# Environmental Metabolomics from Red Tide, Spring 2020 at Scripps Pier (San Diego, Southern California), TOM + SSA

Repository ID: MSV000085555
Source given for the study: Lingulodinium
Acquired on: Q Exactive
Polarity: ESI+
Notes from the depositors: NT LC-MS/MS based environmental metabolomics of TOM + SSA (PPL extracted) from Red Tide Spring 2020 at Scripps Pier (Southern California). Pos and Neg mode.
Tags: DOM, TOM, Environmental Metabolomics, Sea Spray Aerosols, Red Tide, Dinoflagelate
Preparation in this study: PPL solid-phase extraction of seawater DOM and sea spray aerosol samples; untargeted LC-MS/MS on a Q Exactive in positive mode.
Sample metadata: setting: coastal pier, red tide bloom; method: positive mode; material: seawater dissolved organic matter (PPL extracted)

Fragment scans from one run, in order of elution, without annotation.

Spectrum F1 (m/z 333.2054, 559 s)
113.0600:999 333.2039:775 95.0496:410 109.0651:350 85.0654:297 81.0705:292 93.0704:287 91.0547:260 105.0703:257 121.0650:237 315.1947:235 79.0549:224 95.0860:220 131.0856:218 117.0702:211 145.1012:207 119.0857:204 169.1011:181

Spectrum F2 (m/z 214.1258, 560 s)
102.0012:999 214.1259:484

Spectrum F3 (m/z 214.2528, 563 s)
102.0012:999 214.2528:355

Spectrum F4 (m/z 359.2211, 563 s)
359.2193:999 107.0494:571 79.0548:564 105.0702:539 93.0703:452 91.0547:438 119.0857:370 149.0961:365 131.0856:362 135.0441:338 147.0804:335 133.0648:335 81.0705:279 117.0701:266 95.0496:255 129.0699:249 107.0858:247 131.0492:202

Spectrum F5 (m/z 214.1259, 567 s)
102.0012:999 214.1260:483

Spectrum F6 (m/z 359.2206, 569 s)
359.2191:999 105.0702:259 91.0547:201 119.0857:188 107.0495:185 133.0649:184 79.0548:183 147.0804:151 93.0704:145 129.0700:125 131.0493:123 131.0856:123 81.0705:112 341.2099:103 117.0701:99 95.0496:98 135.0441:97 149.0961:93

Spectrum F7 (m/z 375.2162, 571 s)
375.2145:999 131.0856:460 117.0701:445 91.0547:444 79.0548:360 105.0702:354 107.0495:352 93.0703:351 143.0855:318 119.0857:315 129.0700:311 109.0651:276 111.0444:276 83.0498:270 81.0705:251 145.1012:239 169.1011:238 171.1167:220

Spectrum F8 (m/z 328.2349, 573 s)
328.2350:999 91.0547:190 81.0705:181 310.2241:174 117.0702:164 131.0857:157 93.0704:155 268.2140:149 143.0856:149 144.0889:145 129.0702:137 119.0858:127 105.0703:122 132.0890:119 95.0860:116 130.0732:113 79.0548:108 292.2141:107

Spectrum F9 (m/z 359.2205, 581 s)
359.2191:999 91.0547:215 79.0548:204 81.0705:201 93.0703:200 105.0702:198 107.0495:193 131.0856:164 117.0701:156 113.0600:153 109.0651:148 341.2099:146 119.0857:145 95.0496:136 129.0700:125 149.0961:115 143.0855:103 107.0859:102

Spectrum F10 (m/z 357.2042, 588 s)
357.2032:999 91.0547:141 339.1960:135 79.0548:113 131.0856:111 117.0701:110 129.0700:108 105.0703:107 93.0704:106 119.0858:103 81.0704:97 95.0860:93 107.0495:86 157.1011:83 143.0856:81 135.0805:79 133.0648:78 133.1013:76

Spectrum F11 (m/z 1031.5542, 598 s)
1031.5540:999 1013.5410:367 357.1476:239 789.4425:238 401.2000:153 995.5211:133 771.4244:121 385.2341:117 383.1900:83 265.1049:81 671.3773:66 775.4196:60 364.7894:52 86.0969:48 223.0952:43

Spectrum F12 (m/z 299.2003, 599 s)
95.0860:999 299.1967:932 91.0548:860 93.0704:853 129.0700:814 143.0856:731 105.0703:686 79.0548:651 119.0858:634 117.0702:631 131.0856:565 81.0705:564 157.1012:532 171.1169:498 145.1012:456 107.0859:435 133.1013:426 121.1014:391

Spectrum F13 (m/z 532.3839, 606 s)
104.1074:999 532.3847:822 132.1020:203 86.0970:42

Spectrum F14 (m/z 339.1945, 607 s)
339.1934:999 135.0805:384 109.0651:370 91.0547:245 129.0700:205 321.2423:195 79.0549:167 93.0704:167 95.0860:150 131.0856:145 105.0703:143 117.0701:136 187.1118:135 81.0705:123 109.1014:116 143.0857:114 169.1011:110 107.0859:110

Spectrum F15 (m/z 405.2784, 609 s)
405.2765:999 91.0548:856 93.0704:638 79.0549:620 105.0703:518 131.0857:512 117.0702:494 119.0858:477 81.0705:433 95.0860:392 129.0701:387 143.0856:375 308.2300:330 145.1012:317 133.1013:304 107.0859:297 169.1012:291 157.1012:271

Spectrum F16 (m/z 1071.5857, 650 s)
1071.5872:999 305.1358:650 789.4376:201 689.3554:129 405.2267:109 407.2044:96 319.1543:75 387.2178:70 267.1210:69 445.2177:67 1053.5651:62 775.4220:58 305.1685:45 238.0407:41 771.4215:38 447.0916:37 329.2676:36 139.9393:30

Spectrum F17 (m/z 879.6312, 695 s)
879.6302:999 455.2411:634 705.5452:148 299.1621:115 447.3807:94 861.6130:92 179.0690:81 91.9475:74 541.1010:72

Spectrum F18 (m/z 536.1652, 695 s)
299.0618:999 167.0555:224 149.0449:176 281.0511:148 344.9766:141 415.0366:125 91.0580:109 239.0952:75 283.0307:73 359.0276:64 225.0433:49 503.1076:47 221.0845:47 223.0633:39

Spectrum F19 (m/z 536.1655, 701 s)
299.0618:999 167.0556:259 149.0450:189 281.0513:163 344.9765:156 91.0580:125 415.0367:123 359.0286:88 283.0309:75 239.0950:68 225.0430:49 223.0636:41 221.0838:38 503.1076:36

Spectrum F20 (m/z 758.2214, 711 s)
299.0616:999 359.0286:361 167.0555:306 91.0579:304 149.0449:226 239.0950:218 225.0429:206 344.9769:157 281.0509:150 355.0696:147 415.0360:144 429.0885:122 285.0095:100 221.0847:96 503.1075:62 283.0308:60 227.0220:45 341.0173:41

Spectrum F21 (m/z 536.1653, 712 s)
299.0615:999 167.0554:239 149.0450:199 281.0509:186 344.9771:169 91.0580:135 415.0368:112 283.0296:79 239.0946:77 359.0277:71 225.0429:50 495.2638:45 223.0638:41 503.1077:36 221.0849:35

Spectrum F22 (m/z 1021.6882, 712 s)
693.4491:999 365.2083:771 1021.6871:265 351.2306:92 91.0547:88 491.3238:79 131.0866:66 79.0551:61 691.5429:60 358.7292:58 253.2592:57 775.9958:56 187.0815:56 374.1771:53 75.0706:49

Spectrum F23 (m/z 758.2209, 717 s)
299.0615:999 359.0283:340 91.0579:312 167.0554:276 239.0949:226 149.0449:213 225.0429:181 344.9763:151 281.0508:144 415.0360:133 355.0697:130 429.0884:109 221.0842:109 285.0092:87 503.1069:62 283.0301:55 341.0170:44 227.0219:36

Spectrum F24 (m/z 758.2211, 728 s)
299.0617:999 91.0580:360 359.0287:360 167.0555:355 239.0949:253 149.0449:224 225.0429:201 281.0509:190 344.9768:173 429.0898:141 355.0695:136 415.0365:136 285.0101:108 221.0843:107 283.0302:80 503.1089:60 342.9984:43 324.9872:41

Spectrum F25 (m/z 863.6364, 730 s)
863.6375:999 227.1041:361 651.4924:334 439.2454:266 447.3793:202 421.2360:170 845.6177:168 485.1623:51 586.7247:47 377.2451:46 622.2640:44 435.0507:44 119.8630:41 487.4208:41 355.0668:40 112.9348:38 403.2256:38 321.3062:37

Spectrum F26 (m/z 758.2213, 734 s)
299.0616:999 359.0285:363 91.0579:339 167.0555:318 239.0950:264 149.0451:256 225.0428:234 344.9762:161 415.0367:140 355.0696:135 281.0512:132 221.0842:110 285.0102:104 429.0881:91 283.0316:62 503.1063:61 341.0181:42 268.9790:34

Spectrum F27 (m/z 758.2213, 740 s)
299.0616:999 359.0286:367 91.0579:349 167.0556:294 239.0949:244 149.0450:214 225.0429:185 344.9769:176 281.0505:167 429.0891:140 355.0700:137 415.0360:133 221.0841:100 285.0088:94 503.1077:69 283.0308:42 341.0183:35 342.9988:33

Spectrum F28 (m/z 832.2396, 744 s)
355.0701:999 299.0618:971 91.0579:633 239.0951:561 285.0096:447 167.0555:366 359.0284:291 225.0428:290 149.0449:247 221.0844:212 344.9761:172 373.0806:120 281.0502:119 268.9772:116 418.9960:87 415.0379:85 429.0893:80 303.0197:80

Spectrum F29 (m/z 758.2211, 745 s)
299.0618:999 359.0284:394 91.0579:321 167.0556:279 239.0947:275 149.0448:238 344.9770:188 225.0430:188 281.0511:186 415.0360:148 221.0844:125 429.0900:117 355.0686:109 285.0094:91 503.1053:49 283.0298:44 227.0227:42 162.0766:34

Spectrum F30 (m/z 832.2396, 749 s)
355.0697:999 299.0615:920 91.0579:601 239.0948:572 285.0093:410 167.0555:362 359.0286:247 221.0840:233 225.0430:231 149.0448:184 344.9772:137 415.0361:127 373.0798:126 268.9791:109 281.0507:108 429.0883:90 418.9935:82 303.0200:70

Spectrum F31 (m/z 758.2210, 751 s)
299.0618:999 359.0284:372 167.0555:324 91.0580:300 239.0950:270 149.0450:258 225.0429:182 344.9762:156 281.0510:155 415.0370:154 355.0700:127 285.0091:107 429.0888:101 221.0848:92 503.1091:54 283.0317:44 341.0186:44 227.0230:43

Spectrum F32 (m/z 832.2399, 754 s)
355.0697:999 299.0616:975 91.0579:577 239.0948:551 167.0554:383 285.0098:380 359.0285:280 225.0431:278 221.0842:267 149.0449:230 344.9768:173 281.0508:138 373.0791:128 415.0372:119 268.9786:117 418.9947:108 429.0897:74 303.0212:73

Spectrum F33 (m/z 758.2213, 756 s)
299.0616:999 359.0285:420 91.0579:392 167.0554:347 149.0449:243 239.0947:230 225.0429:228 281.0507:187 344.9772:180 415.0369:145 355.0695:144 221.0845:116 429.0894:90 285.0099:88 283.0302:62 503.1085:57 341.0187:52 227.0223:51

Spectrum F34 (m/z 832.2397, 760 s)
355.0699:999 299.0614:941 91.0579:561 239.0948:553 285.0094:372 167.0555:315 359.0283:301 225.0429:273 221.0843:221 149.0448:216 344.9756:160 373.0798:128 281.0509:117 268.9785:110 415.0379:107 303.0209:77 418.9952:76 227.0228:65

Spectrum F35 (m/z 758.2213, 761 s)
299.0614:999 91.0579:380 359.0286:369 167.0553:325 239.0948:248 149.0449:244 225.0428:199 344.9770:151 281.0510:141 415.0367:141 355.0695:116 221.0845:115 285.0092:102 429.0868:93 283.0299:55 503.1045:54 342.9975:45 227.0226:40

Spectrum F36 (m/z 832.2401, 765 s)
355.0698:999 299.0616:906 91.0579:650 239.0947:490 285.0094:437 167.0555:322 359.0281:290 225.0428:290 221.0844:227 149.0450:205 344.9766:175 281.0514:162 373.0804:133 415.0369:121 268.9774:110 418.9957:107 303.0196:80 283.0312:68

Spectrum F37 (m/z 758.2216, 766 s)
299.0615:999 91.0579:367 359.0285:328 167.0554:299 149.0449:237 239.0948:229 225.0430:223 415.0361:159 344.9762:154 281.0507:153 355.0698:141 429.0895:115 221.0847:104 285.0088:89 283.0305:56 503.1086:47 227.0227:44 341.0176:43

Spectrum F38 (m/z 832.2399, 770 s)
355.0697:999 299.0615:836 91.0579:608 239.0948:484 285.0098:376 167.0554:339 225.0431:264 359.0283:240 221.0844:226 149.0448:206 344.9764:165 373.0786:127 281.0506:123 268.9779:102 415.0367:98 418.9944:93 429.0883:68 283.0317:63

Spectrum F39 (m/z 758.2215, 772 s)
299.0616:999 359.0284:389 167.0554:321 91.0579:316 149.0449:256 239.0952:219 225.0429:211 281.0507:166 355.0698:154 344.9764:152 415.0359:125 429.0882:122 221.0840:116 285.0091:105 283.0302:77 503.1065:68 341.0187:47 118.0503:44

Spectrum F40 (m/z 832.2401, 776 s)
355.0698:999 299.0616:828 91.0579:558 239.0951:457 285.0096:380 167.0554:324 359.0286:258 225.0429:229 221.0841:221 149.0448:212 344.9769:148 281.0510:127 373.0810:119 415.0361:113 268.9786:91 418.9941:88 429.0882:76 283.0297:71
